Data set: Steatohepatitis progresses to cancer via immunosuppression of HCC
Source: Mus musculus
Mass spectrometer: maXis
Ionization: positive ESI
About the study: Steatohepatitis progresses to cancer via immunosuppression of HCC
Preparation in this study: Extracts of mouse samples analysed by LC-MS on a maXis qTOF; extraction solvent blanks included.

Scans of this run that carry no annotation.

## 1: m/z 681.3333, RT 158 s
{"ms2": {"681.3352": 100, "542.2920": 19, "183.1476": 14, "344.1854": 11, "226.1534": 11, "136.0761": 10, "251.1074": 10, "279.1009": 7, "211.1452": 7, "244.0935": 7, "629.3713": 5, "544.2943": 4, "679.3334": 4, "137.0797": 4, "677.8561": 4, "542.7853": 4, "345.1765": 4, "558.7792": 4}}

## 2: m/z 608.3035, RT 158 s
{"ms2": {"608.3037": 100, "599.3040": 24, "515.2618": 19, "599.8178": 18, "199.1058": 15, "338.1385": 15, "155.0835": 14, "403.2560": 13, "183.1145": 13, "520.4924": 12, "437.1920": 12, "516.2901": 11, "508.5439": 11, "271.1978": 10, "606.1097": 10, "571.7739": 9, "115.0835": 9, "227.1024": 9}}

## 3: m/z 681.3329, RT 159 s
{"ms2": {"681.3359": 100, "183.1497": 15, "251.1009": 11, "344.1736": 11, "345.1853": 9, "571.1768": 9, "207.1131": 9, "136.0723": 9, "129.1029": 8, "217.0794": 8, "115.0882": 8, "211.1528": 7, "159.1145": 7, "337.1726": 7, "542.6795": 6, "84.0460": 6, "274.9676": 6, "291.1281": 6}}

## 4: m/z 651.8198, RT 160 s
{"ms2": {"651.8229": 100, "543.7855": 42, "544.2842": 21, "227.1046": 13, "189.0841": 10, "515.2641": 10, "120.0837": 9, "544.7927": 8, "542.2540": 7, "479.0252": 7, "545.6703": 6, "156.0776": 6, "339.2206": 6, "326.1661": 6, "453.4820": 5, "548.2331": 5, "217.0811": 5, "613.0273": 5}}

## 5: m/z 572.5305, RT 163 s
{"ms2": {"526.5086": 100, "527.0223": 33, "510.6606": 22, "519.8797": 22, "565.9716": 19, "149.0111": 17, "510.1342": 16, "310.2924": 15, "453.9506": 15, "526.3682": 15, "369.1047": 14, "442.4871": 14, "414.2018": 13, "499.1985": 13, "104.0490": 13, "197.1686": 13, "223.0489": 13, "404.7087": 13}}

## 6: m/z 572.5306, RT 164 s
{"ms2": {"526.5085": 100, "527.0096": 37, "536.0347": 20, "291.1149": 17, "476.8376": 17, "350.9855": 16, "311.1785": 16, "340.0065": 13, "565.9626": 13, "543.9485": 12, "210.0980": 11, "245.1475": 11, "364.4383": 11, "253.0736": 11, "289.0946": 11, "430.7357": 11, "570.6613": 11, "461.0832": 10}}

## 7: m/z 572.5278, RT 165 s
{"ms2": {"526.5020": 100, "527.0164": 48, "507.4979": 25, "150.0798": 19, "381.1495": 18, "435.2135": 18, "442.4837": 15, "95.0325": 15, "365.1696": 15, "520.6578": 15, "130.0828": 14, "286.8983": 14, "528.9997": 14, "535.5143": 14, "254.0884": 13, "129.1031": 12, "272.0938": 12, "443.2750": 12}}

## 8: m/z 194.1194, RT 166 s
{"ms2": {"194.1203": 100, "164.9844": 45, "135.0482": 26, "192.1317": 23, "135.1202": 12, "166.9668": 12, "170.9457": 12, "170.9736": 12, "152.0732": 11, "83.0478": 10, "162.9663": 10, "135.9104": 9, "169.9623": 9, "116.9824": 9, "148.9858": 8, "169.0271": 8}}

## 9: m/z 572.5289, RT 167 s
{"ms2": {"526.5067": 100, "527.0165": 21, "321.9275": 20, "539.6106": 18, "149.0138": 13, "131.0005": 13, "263.0439": 12, "167.0301": 11, "139.9812": 11, "319.9537": 11, "164.9912": 10, "385.2234": 10, "393.1795": 10, "375.7607": 9, "486.2819": 9, "258.1577": 8, "285.1199": 8, "326.9585": 8}}

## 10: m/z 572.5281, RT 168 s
{"ms2": {"526.5061": 100, "527.0130": 20, "339.2219": 9, "563.9681": 9, "570.5922": 7, "105.0456": 7, "475.7267": 7, "531.5134": 7, "179.0309": 7, "409.0895": 7, "570.9111": 7, "395.4845": 6, "528.4709": 6, "280.0282": 6, "339.9243": 6, "413.9432": 6, "492.2707": 6, "350.0228": 5}}

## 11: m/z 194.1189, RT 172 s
{"ms2": {"194.1185": 100, "148.9873": 13, "184.1293": 11, "135.0429": 11, "191.1184": 11, "190.9931": 10, "131.0006": 10, "170.9509": 9, "133.0880": 9, "164.9644": 9, "138.9651": 8, "144.9607": 7, "152.9354": 7, "93.0550": 7, "120.0901": 6, "184.0744": 6, "121.0853": 6, "174.9567": 6}}

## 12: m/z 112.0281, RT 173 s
{"ms2": {"112.0279": 100, "98.0057": 11, "79.0174": 10, "97.0087": 10, "103.0206": 10, "81.0080": 9, "99.0225": 9, "90.0156": 8, "100.9396": 8, "84.0141": 7}}

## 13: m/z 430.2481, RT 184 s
{"ms2": {"430.2468": 100, "216.1260": 70, "86.0971": 17, "123.1159": 15, "365.0966": 11, "206.7546": 10, "389.2536": 10, "159.0634": 10, "427.3563": 10, "112.1160": 10, "174.0842": 9, "428.2224": 9, "379.6561": 9, "217.1197": 9, "410.8201": 9, "231.0870": 8, "116.0451": 7, "161.0719": 7}}

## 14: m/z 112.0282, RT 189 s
{"ms2": {"112.0290": 100, "93.0205": 20, "99.0205": 18, "106.0285": 14, "84.0174": 10, "103.0199": 10, "109.0337": 7}}

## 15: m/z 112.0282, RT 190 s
{"ms2": {"93.0202": 100, "112.0263": 55, "84.0139": 40, "99.0198": 24, "102.0290": 15, "109.0186": 15, "106.9664": 13, "86.9711": 13, "88.9530": 12, "106.0271": 12}}

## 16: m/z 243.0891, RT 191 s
{"ms2": {"243.0928": 100, "191.1361": 16, "198.0695": 16, "204.0807": 12, "198.1124": 11, "155.9738": 11, "195.0439": 10, "172.1130": 9, "147.0790": 9, "196.1289": 9, "216.0748": 8, "157.0194": 7, "196.0207": 7, "217.0731": 7, "195.9701": 7, "192.0538": 6, "200.0900": 6}}

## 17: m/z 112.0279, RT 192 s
{"ms2": {"112.0294": 100, "93.0200": 31, "90.0144": 27, "99.0205": 25, "97.0341": 17, "88.0049": 12, "80.0047": 12, "110.0175": 8, "88.0202": 7, "88.9510": 5}}

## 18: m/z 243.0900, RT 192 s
{"ms2": {"243.0917": 100, "216.0841": 18, "199.0817": 17, "240.9947": 15, "172.0879": 13, "197.0932": 13, "159.9529": 12, "173.0878": 12, "196.1320": 10, "169.0210": 10, "167.0253": 9, "156.9793": 9, "165.1235": 8, "203.0624": 8, "168.1429": 6, "217.0800": 5}}

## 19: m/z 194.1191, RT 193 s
{"ms2": {"194.1197": 100, "133.0848": 14, "162.9673": 14, "135.0440": 13, "89.0547": 10, "177.0319": 9, "94.0731": 8, "178.0233": 8, "107.0479": 7, "157.0004": 7, "81.0666": 7, "177.0054": 7, "98.9755": 7, "156.0388": 7, "187.1190": 7, "160.9463": 6, "172.0871": 6, "136.0292": 6}}

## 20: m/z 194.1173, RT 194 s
{"ms2": {"194.1163": 100, "192.1313": 15, "164.9886": 14, "185.0274": 10, "126.0274": 9, "136.0494": 9, "152.1179": 9, "149.0173": 7, "148.9898": 7, "144.9561": 6, "120.0793": 5, "131.0046": 3}}

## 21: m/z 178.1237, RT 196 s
{"ms2": {"178.1216": 100, "149.0141": 30, "167.0243": 10, "124.0796": 8, "107.0063": 7, "134.1336": 7, "159.9572": 7, "172.9550": 5, "164.9923": 4}}

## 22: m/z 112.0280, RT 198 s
{"ms2": {"112.0289": 100, "93.0187": 16, "100.0082": 8, "87.0047": 7, "90.9416": 5}}

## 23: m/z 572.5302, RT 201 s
{"ms2": {"526.5073": 100, "527.0024": 18, "149.0088": 14, "436.2287": 9, "442.4781": 8, "247.1244": 8, "508.5534": 8, "319.9242": 7, "134.9986": 7, "147.9915": 7, "549.4779": 7, "213.1293": 7, "284.9753": 7, "463.7427": 7, "475.7565": 7, "555.5247": 7, "254.1528": 7, "131.0032": 6}}

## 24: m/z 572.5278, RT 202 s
{"ms2": {"526.5077": 100, "527.0139": 15, "510.2724": 13, "564.3997": 13, "545.9576": 11, "129.1016": 11, "195.0249": 10, "498.4762": 10, "443.4962": 10, "452.2147": 9, "312.6707": 9, "565.9603": 9, "342.8890": 9, "526.6823": 9, "375.9836": 8, "403.9749": 8, "219.1338": 8, "174.8890": 8}}

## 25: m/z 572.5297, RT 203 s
{"ms2": {"526.5093": 100, "526.4048": 13, "339.2412": 13, "394.0074": 12, "442.4859": 12, "245.9532": 11, "247.9377": 11, "259.0788": 11, "526.9831": 11, "527.0201": 11, "151.0177": 10, "443.8918": 10, "243.1104": 10, "451.4853": 9, "506.4728": 9, "535.5208": 9, "545.8088": 9, "259.0259": 9}}

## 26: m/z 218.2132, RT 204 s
{"ms2": {"218.2164": 100, "174.0657": 25, "177.0083": 24, "147.9593": 22, "197.1232": 18, "106.0664": 17, "195.0139": 15, "173.0647": 15, "161.0410": 14, "179.0137": 14, "181.1609": 13, "139.0058": 12, "146.1081": 12, "172.9225": 12, "176.1202": 10, "134.0187": 9, "216.0750": 9, "194.9464": 8}}

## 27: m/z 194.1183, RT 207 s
{"ms2": {"194.1209": 100, "135.1178": 10, "177.1150": 9, "165.0076": 8, "135.0483": 8, "179.0927": 7, "148.9915": 7, "190.9148": 6, "107.0523": 6, "164.9875": 6, "170.9679": 6, "145.0502": 5, "153.9446": 5, "177.0944": 5, "133.0323": 4}}

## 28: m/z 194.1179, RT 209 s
{"ms2": {"194.1195": 100, "135.0436": 41, "164.9845": 22, "172.0667": 22, "121.0115": 15, "109.0990": 12, "165.0126": 11, "148.9880": 10, "176.1496": 10, "169.9540": 10, "132.9872": 9, "133.0914": 9, "136.0502": 8, "178.9591": 7, "120.0798": 7, "149.9870": 7}}

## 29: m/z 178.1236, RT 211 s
{"ms2": {"178.1259": 100, "131.0034": 18, "113.0018": 13, "143.0363": 12, "149.0103": 11, "133.0379": 10, "168.0952": 10, "117.9335": 9, "119.0444": 8, "133.0991": 8, "141.0180": 7, "97.9935": 7, "136.9308": 7, "153.9774": 7}}

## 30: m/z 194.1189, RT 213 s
{"ms2": {"194.1196": 100, "135.0465": 19, "164.9848": 6, "180.9775": 6, "136.0762": 5, "152.0813": 5, "164.9331": 5, "148.9887": 5, "107.9596": 4, "85.0978": 4, "149.0106": 4}}

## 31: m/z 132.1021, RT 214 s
{"ms2": {"86.0954": 100, "132.1006": 84, "86.0293": 4, "75.0080": 4, "120.0238": 3, "112.0236": 3, "126.9740": 2}}

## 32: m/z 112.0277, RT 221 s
{"ms2": {"112.0276": 100, "93.0199": 29, "84.0143": 23, "97.0277": 20, "99.0178": 17, "98.0186": 11, "90.9458": 11, "107.0154": 9, "109.0284": 9, "88.0012": 8, "97.0072": 8, "108.0521": 7, "100.9442": 6, "109.1198": 4}}

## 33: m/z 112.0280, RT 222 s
{"ms2": {"112.0287": 100, "93.0192": 26, "84.0143": 26, "99.0198": 21, "90.0135": 13, "86.9761": 10, "98.9757": 8, "98.0168": 8, "103.0180": 8}}

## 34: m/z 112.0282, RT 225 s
{"ms2": {"112.0285": 100, "99.0167": 22, "75.0069": 15, "107.0221": 9, "84.0124": 8, "81.0894": 4, "90.9413": 3}}

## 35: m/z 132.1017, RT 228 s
{"ms2": {"86.0950": 100, "132.1039": 100, "87.0984": 14, "113.9619": 9, "112.0245": 6, "129.0182": 5, "105.0344": 4}}

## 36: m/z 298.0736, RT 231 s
{"ms2": {"298.0737": 100, "192.0578": 12, "120.0795": 10, "243.0989": 9, "258.1193": 9, "205.0352": 9, "251.1221": 9, "231.0910": 9, "270.0406": 8, "235.9753": 8, "224.1140": 8, "251.0461": 7, "243.2125": 6, "121.0388": 6, "169.0969": 6, "230.0011": 5, "235.2098": 5, "259.0449": 5}}

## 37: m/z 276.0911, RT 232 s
{"ms2": {"276.0914": 100, "202.0549": 64, "184.0980": 62, "230.0870": 31, "174.0620": 21, "156.0680": 14, "231.0869": 13, "149.0259": 12, "159.0296": 12, "175.0334": 11, "247.0336": 9, "227.0620": 9, "240.0434": 9, "204.0442": 8, "131.0341": 7, "105.0693": 7, "170.0863": 7, "190.1326": 7}}

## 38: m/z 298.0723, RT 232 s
{"ms2": {"298.0737": 100, "257.2487": 16, "180.1388": 15, "156.0983": 10, "165.1269": 10, "201.9857": 10, "264.9503": 9, "150.0123": 9, "217.0791": 9, "189.0934": 8, "255.0827": 8, "192.0132": 7, "255.0160": 7, "151.1511": 6, "179.1074": 6, "280.2438": 6, "225.2220": 6, "184.9937": 5}}

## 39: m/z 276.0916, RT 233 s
{"ms2": {"276.0914": 100, "184.0969": 53, "230.0847": 53, "202.0532": 28, "158.0273": 13, "174.0597": 8, "185.1000": 8, "175.0289": 7, "156.0686": 7, "154.1204": 7, "231.1450": 6, "221.1439": 6, "121.0994": 6, "158.0489": 5, "232.0495": 5, "167.0280": 5, "230.0520": 5, "166.0063": 5}}

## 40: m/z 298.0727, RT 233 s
{"ms2": {"298.0746": 100, "165.0688": 12, "254.1706": 10, "276.2657": 10, "83.0848": 9, "170.0173": 8, "296.1559": 8, "241.1073": 7, "120.0401": 7, "247.1042": 7, "294.9637": 6, "251.2458": 6, "259.8059": 6, "260.1932": 6, "256.0755": 5, "253.9332": 4}}

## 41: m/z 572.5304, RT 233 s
{"ms2": {"526.5092": 100, "527.0108": 33, "149.0115": 33, "375.0950": 21, "527.1832": 14, "369.2072": 14, "333.1938": 13, "456.5459": 13, "215.0682": 12, "466.7097": 12, "299.0894": 11, "303.1417": 11, "429.6883": 11, "564.7972": 11, "132.1048": 11, "167.0204": 11, "296.0019": 11, "536.5259": 11}}

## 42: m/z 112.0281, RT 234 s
{"ms2": {"112.0283": 100, "93.0187": 26, "90.0138": 11, "99.0152": 9, "104.1132": 8, "101.0119": 8, "88.0225": 7, "88.8790": 7, "97.0066": 7, "106.0322": 6, "107.0179": 6, "101.9844": 5, "88.9517": 5}}

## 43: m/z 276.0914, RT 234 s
{"ms2": {"276.0907": 100, "184.0999": 82, "202.0534": 61, "230.0823": 31, "203.0576": 25, "137.0475": 20, "204.0624": 19, "232.0809": 15, "220.1179": 14, "148.9860": 12, "184.1310": 12, "193.0241": 12, "100.0209": 11, "82.9451": 11, "156.0659": 11, "203.1395": 11, "124.0791": 10, "148.0409": 10}}

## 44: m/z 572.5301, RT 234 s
{"ms2": {"526.5093": 100, "527.0140": 31, "470.4401": 10, "149.0031": 8, "235.1670": 7, "350.1696": 7, "119.0065": 7, "386.8882": 6, "508.0052": 6, "546.5078": 6, "269.0452": 6, "203.1126": 6, "248.8580": 6, "466.0466": 6, "535.4994": 6, "527.2860": 6, "438.2437": 5, "496.2442": 5}}

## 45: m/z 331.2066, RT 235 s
{"ms2": {"331.2048": 100, "210.1875": 28, "268.1715": 21, "208.1636": 18, "329.1866": 15, "95.0871": 15, "215.1045": 14, "81.0670": 10, "178.1290": 10, "249.0181": 10, "148.0105": 9, "225.1319": 9, "228.9835": 9, "124.1133": 9, "143.1058": 9, "257.0655": 9, "175.1524": 8, "209.1931": 8}}

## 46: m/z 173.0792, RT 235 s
{"ms2": {"173.0806": 100, "150.0138": 59, "132.0053": 26, "133.0340": 17, "139.0216": 12, "118.9843": 10, "149.9424": 10, "155.0155": 10, "128.9861": 10, "154.0852": 10, "141.9606": 9, "122.0051": 9, "150.1892": 8, "151.0126": 8, "126.0079": 8, "132.9590": 8, "150.9702": 7, "130.0616": 4}}

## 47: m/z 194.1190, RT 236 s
{"ms2": {"194.1154": 100, "135.0490": 12, "159.9619": 12, "172.9841": 12, "125.0802": 9, "169.1054": 9, "177.1068": 8, "190.9901": 8, "148.9869": 8, "167.0284": 6, "156.1102": 4}}

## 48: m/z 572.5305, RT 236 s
{"ms2": {"526.5059": 100, "527.0079": 36, "337.2020": 15, "245.1019": 13, "546.6194": 12, "507.4898": 11, "195.0638": 11, "431.2419": 11, "565.9659": 11, "394.7200": 11, "164.9888": 10, "421.2400": 10, "131.0717": 10, "492.5883": 10, "261.0696": 10, "211.0098": 9, "272.1243": 9, "552.2795": 9}}

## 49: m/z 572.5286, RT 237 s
{"ms2": {"526.5041": 100, "527.0068": 13, "551.2829": 12, "291.3311": 11, "140.9967": 9, "149.0134": 9, "350.1707": 8, "451.9531": 8, "245.9438": 8, "319.2037": 8, "563.9437": 8, "85.1141": 7, "151.0068": 7, "570.2241": 7, "528.1074": 7, "131.0042": 6, "182.0083": 6, "481.2599": 6}}

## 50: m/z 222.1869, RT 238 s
{"ms2": {"222.1859": 100, "138.9633": 12, "182.9499": 9, "169.9951": 9, "135.0798": 9, "194.9922": 7, "195.1237": 7, "166.1279": 6, "178.1223": 6, "155.1869": 6, "175.1107": 6, "149.0174": 5}}

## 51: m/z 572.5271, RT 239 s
{"ms2": {"526.5051": 100, "527.0073": 23, "149.0132": 17, "131.0033": 12, "527.5268": 11, "395.4835": 10, "362.9530": 10, "535.5296": 9, "256.1900": 9, "493.4900": 9, "128.0723": 9, "404.9931": 8, "504.1573": 8, "473.2634": 7, "562.0032": 7, "203.9321": 7, "532.5061": 7, "331.0701": 6}}

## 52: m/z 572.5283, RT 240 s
{"ms2": {"526.5063": 100, "131.0009": 43, "442.4881": 20, "527.0108": 15, "298.1785": 15, "540.5186": 15, "531.4987": 14, "570.2164": 13, "440.2496": 12, "531.4245": 12, "321.9381": 11, "535.5094": 11, "395.4841": 10, "247.9366": 9, "302.0763": 9, "330.7042": 9, "382.0479": 9, "246.1086": 9}}

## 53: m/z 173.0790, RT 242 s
{"ms2": {"173.0789": 100, "150.0188": 26, "167.0097": 21, "150.9723": 12, "100.0757": 11, "150.0750": 11, "105.0298": 10, "168.0243": 10, "143.9943": 10, "99.0550": 10, "132.0066": 10, "105.0107": 8, "169.0215": 8, "132.9594": 7, "151.1026": 5}}

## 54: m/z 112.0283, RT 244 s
{"ms2": {"112.0275": 100, "99.0195": 38, "93.0195": 18, "81.0069": 11, "100.0277": 8, "107.0232": 8, "106.0297": 8, "102.0250": 7}}

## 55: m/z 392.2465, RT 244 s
{"ms2": {"392.2419": 100, "152.0696": 23, "311.1955": 22, "375.2269": 22, "360.2450": 16, "166.0880": 15, "390.0993": 15, "227.0572": 13, "385.6694": 12, "115.0316": 12, "190.0027": 12, "341.1214": 12, "79.0547": 11, "308.2226": 11, "231.1402": 11, "246.1514": 11, "346.1858": 10, "353.1554": 10}}

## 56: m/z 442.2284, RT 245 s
{"ms2": {"442.2246": 100, "424.2202": 83, "324.1678": 11, "425.2171": 11, "221.0150": 11, "214.0547": 11, "337.1933": 10, "339.2347": 9, "345.9723": 9, "340.2329": 9, "201.1045": 9, "317.2048": 8, "216.1280": 8, "310.1217": 8, "112.9896": 8, "311.1188": 8, "332.2295": 8, "288.9969": 7}}

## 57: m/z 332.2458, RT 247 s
{"ms2": {"332.2440": 100, "85.0273": 26, "145.0497": 22, "272.1299": 19, "203.0517": 19, "131.0894": 19, "164.0717": 18, "204.2367": 17, "234.1880": 17, "251.1266": 14, "289.2528": 14, "299.0482": 14, "201.1574": 13, "291.1134": 13, "316.2343": 12, "118.0896": 12, "187.1711": 12, "245.2304": 12}}

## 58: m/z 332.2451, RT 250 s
{"ms2": {"332.2497": 100, "135.1168": 17, "214.1093": 16, "139.0742": 16, "84.0892": 14, "105.0793": 14, "227.1415": 13, "193.0833": 11, "155.0865": 11, "230.0510": 11, "86.0306": 10, "107.0855": 10, "109.0850": 10, "152.9660": 10, "99.0790": 10, "285.2451": 10, "204.1223": 9, "267.0544": 9}}

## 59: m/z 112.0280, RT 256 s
{"ms2": {"112.0280": 100, "99.0211": 34, "93.0178": 31, "90.0152": 22, "75.0098": 13, "102.0287": 12, "97.0230": 12, "109.0343": 10, "84.0140": 9, "106.0258": 8, "95.0457": 7}}

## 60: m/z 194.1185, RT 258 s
{"ms2": {"194.1208": 100, "135.0418": 35, "162.0638": 17, "121.1028": 13, "112.9896": 12, "164.9915": 12, "116.9961": 12, "149.0144": 12, "150.1181": 10, "74.9525": 9, "116.9634": 9, "120.0827": 9, "126.9957": 9, "171.0323": 7}}

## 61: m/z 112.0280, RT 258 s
{"ms2": {"112.0276": 100, "93.0196": 39, "99.0179": 9, "98.0172": 9, "84.0125": 8, "88.0186": 3, "75.0060": 3, "79.9950": 3, "107.0104": 3, "89.0009": 3, "88.0039": 3, "97.0114": 2, "109.0127": 2, "109.0253": 2, "105.9070": 2}}

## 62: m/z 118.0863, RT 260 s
{"ms2": {"118.0854": 100, "103.0242": 7}}

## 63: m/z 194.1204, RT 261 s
{"ms2": {"194.1184": 100, "135.0443": 25, "182.0906": 11, "165.1661": 11, "93.0229": 10, "177.1122": 8, "134.9710": 7, "112.9908": 7, "184.9855": 7, "127.9976": 6, "153.0334": 5, "112.0242": 5, "142.9772": 4, "154.9817": 3}}

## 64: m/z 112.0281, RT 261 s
{"ms2": {"112.0286": 100, "93.0205": 34, "107.0230": 15, "102.0260": 9, "82.9829": 8, "75.0078": 7, "88.0164": 7}}

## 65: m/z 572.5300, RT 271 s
{"ms2": {"526.5057": 100, "527.0065": 30, "131.0030": 16, "149.0120": 13, "565.9773": 11, "569.9631": 7, "527.0696": 6, "527.5057": 6, "120.0664": 6, "339.2380": 6, "332.9592": 6, "177.1147": 5, "168.0510": 5, "98.9767": 5, "388.9244": 5, "395.4873": 5, "566.9363": 5, "155.1114": 5}}

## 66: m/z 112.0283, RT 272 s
{"ms2": {"112.0280": 100, "93.0196": 21, "75.0075": 17, "99.0196": 14, "88.0209": 7, "75.0431": 6, "90.0122": 6, "106.0139": 4}}

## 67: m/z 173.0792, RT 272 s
{"ms2": {"173.0765": 100, "132.0047": 25, "122.0180": 25, "149.9398": 15, "167.9529": 15, "150.0137": 14, "99.0792": 12, "89.0142": 10, "113.9635": 10, "134.1346": 10, "151.9359": 5}}

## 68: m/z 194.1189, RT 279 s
{"ms2": {"194.1198": 100, "164.9892": 16, "172.1049": 15, "182.0279": 12, "192.0915": 11, "135.0488": 10, "167.0610": 10, "169.0512": 9, "170.9595": 8, "171.9505": 7, "153.0538": 6, "177.0008": 4}}

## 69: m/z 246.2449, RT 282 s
{"ms2": {"246.2449": 100, "149.0124": 13, "227.1863": 12, "208.1127": 7, "227.1595": 6, "97.0973": 6, "220.0469": 6, "205.0976": 5, "244.1631": 5, "167.0207": 5, "131.0007": 4, "224.1372": 4, "229.2434": 4, "115.0371": 4, "124.0844": 4, "199.1888": 4, "112.9911": 3, "228.9787": 3}}

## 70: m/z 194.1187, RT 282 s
{"ms2": {"194.1207": 100, "135.0454": 50, "192.1298": 27, "174.0800": 18, "89.0577": 15, "111.0176": 15, "176.0034": 15, "87.0425": 12, "147.0418": 12, "149.1200": 11, "150.9383": 11, "131.0051": 10, "145.0314": 10, "165.0016": 10, "126.9725": 7}}

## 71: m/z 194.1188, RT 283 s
{"ms2": {"194.1197": 100, "131.0058": 11, "181.0663": 9, "109.0742": 8, "134.9619": 6, "135.0456": 6, "107.0670": 6, "130.9774": 5, "158.9302": 5, "159.0278": 5, "175.0766": 4, "133.0826": 4, "176.0989": 3}}

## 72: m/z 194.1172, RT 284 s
{"ms2": {"194.1206": 100, "135.0449": 15, "165.0328": 10, "89.0578": 9, "150.0556": 7, "157.0258": 7, "117.0333": 6}}

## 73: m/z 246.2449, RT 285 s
{"ms2": {"246.2466": 100, "228.2423": 12, "182.0698": 10, "227.1913": 9, "235.1510": 9, "210.1440": 8, "219.0247": 8, "81.9474": 8, "173.0058": 8, "85.0610": 6, "167.0219": 4}}

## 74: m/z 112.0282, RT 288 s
{"ms2": {"112.0275": 100, "93.0197": 40, "84.0134": 22, "90.0144": 8, "99.0233": 8, "100.0288": 6, "109.0183": 6, "88.0226": 6, "87.9998": 5, "97.0140": 5, "98.0053": 4, "100.9904": 4, "97.0279": 3}}
